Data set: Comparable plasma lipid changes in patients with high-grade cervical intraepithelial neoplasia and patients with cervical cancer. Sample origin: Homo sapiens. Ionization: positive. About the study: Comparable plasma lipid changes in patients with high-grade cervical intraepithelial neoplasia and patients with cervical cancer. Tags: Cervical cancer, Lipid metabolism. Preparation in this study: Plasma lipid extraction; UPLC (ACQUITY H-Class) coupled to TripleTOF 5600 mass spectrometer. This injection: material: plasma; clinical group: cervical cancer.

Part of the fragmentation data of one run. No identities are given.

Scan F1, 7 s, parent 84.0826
84.0148:102 84.0433:49 84.0511:49 84.0822:999 84.0860:703 84.0899:451

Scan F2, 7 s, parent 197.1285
113.0346:178 152.9220:276 155.0768:366 155.0839:276 179.0749:178 197.1259:909 197.1299:999

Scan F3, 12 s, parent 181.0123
98.9741:503 98.9769:859 139.9967:608 140.0017:999 140.0067:217

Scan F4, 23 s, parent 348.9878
348.9810:531 348.9890:531 348.9942:999 349.0048:255 349.0549:255 349.0602:425 349.0787:213 349.1711:213 349.1790:383 349.1843:425 349.1896:744 349.1975:340 349.2028:298 349.2160:298

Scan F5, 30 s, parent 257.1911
59.0622:322 98.9755:644 131.0809:644 173.1278:999 215.1265:644 240.1499:644

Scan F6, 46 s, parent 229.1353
146.9142:109 187.1446:109 229.1388:999

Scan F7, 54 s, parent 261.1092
85.0270:46 200.9671:143 200.9811:92 202.0080:46 205.0982:46 219.9424:46 220.0031:46 261.1107:999

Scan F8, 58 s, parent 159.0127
54.9851:35 98.9713:480 98.9769:999 99.9845:71 159.0146:145

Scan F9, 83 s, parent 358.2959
83.0941:42 298.9441:174 299.2129:85 341.0747:85 341.0851:217 341.0930:434 358.2918:999 358.2971:523

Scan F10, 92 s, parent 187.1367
59.0601:164 81.9673:164 88.0220:508 104.9874:327 127.1031:164 128.0703:327 128.0878:164 128.0990:164 128.9528:164 134.0628:164 145.0909:327 145.0960:999 145.9346:327 169.9690:327

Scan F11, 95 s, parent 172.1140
127.0840:270 127.0888:216 127.0920:324 130.0461:108 130.0832:108 130.0945:108 172.1106:999 172.1143:594

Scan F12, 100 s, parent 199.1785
69.0743:93 98.9725:238 157.0819:93 157.0926:93 157.1386:93 157.9721:145 158.0059:331 158.0094:999 158.0130:906
